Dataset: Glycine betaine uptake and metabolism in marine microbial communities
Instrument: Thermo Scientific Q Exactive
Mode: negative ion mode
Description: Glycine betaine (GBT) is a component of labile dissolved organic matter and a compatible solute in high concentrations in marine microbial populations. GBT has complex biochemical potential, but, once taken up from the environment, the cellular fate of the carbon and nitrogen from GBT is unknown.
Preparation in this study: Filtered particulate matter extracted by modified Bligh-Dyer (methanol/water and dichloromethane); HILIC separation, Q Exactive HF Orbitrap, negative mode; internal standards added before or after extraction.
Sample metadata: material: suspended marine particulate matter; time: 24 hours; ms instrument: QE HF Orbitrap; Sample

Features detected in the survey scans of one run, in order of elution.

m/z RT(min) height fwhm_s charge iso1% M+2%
107.0351 9.64 1.8e6 2 - - -
109.0395 9.64 8.8e5 6 - - -
132.0556 9.64 8.4e5 3 - - -
145.0509 9.64 6.7e5 2 - - -
60.9948 9.67 3.3e6 4 1 3 3
167.0202 9.67 2.2e6 11 1 4 -
60.9829 9.67 1.3e6 3 - - -
135.0288 9.69 9.8e5 12 - - -
60.0079 9.74 3.5e6 10 - - -
60.9829 9.74 1.4e6 3 - - -
60.9880 9.75 5.7e6 2 - - -
60.9950 9.75 2.8e6 2 - - -
61.0006 9.75 1.4e6 6 - - -
60.9830 9.76 1.3e6 2 - - -
83.0238 9.78 2.8e6 2 - - -
109.0396 9.78 1.8e6 3 - - -
82.0398 9.78 7.4e5 3 - - -
65.0132 9.78 7.2e5 2 - - -
91.0289 9.79 9.9e5 3 - - -
92.0242 9.79 7.2e5 3 - - -
107.0351 9.80 3.2e6 3 - - -
132.0557 9.80 1.9e6 3 1 5 -
145.0510 9.80 8.5e5 4 1 9 -
131.0352 9.80 8.5e5 2 - - -
120.0556 9.80 7.1e5 4 - - -
115.0025 9.81 1.4e6 4 - - -
60.9947 9.83 3.0e6 3 - - -
61.0008 9.83 1.3e6 3 - - -
60.9830 9.84 1.4e6 2 - - -
60.9880 9.85 5.0e6 2 - - -
61.0006 9.85 1.2e6 2 - - -
60.0079 9.87 3.5e6 16 - - -
253.0928 9.89 2.3e6 11 - - -
109.0395 9.90 7.4e5 2 - - -
115.0025 9.92 3.1e6 11 1 3 -
60.9880 10.01 5.0e6 2 - - -
60.9829 10.01 1.2e6 2 - - -
61.0006 10.01 1.1e6 5 - - -
60.9957 10.02 3.5e6 2 - - -
60.9835 10.02 1.2e6 2 - - -
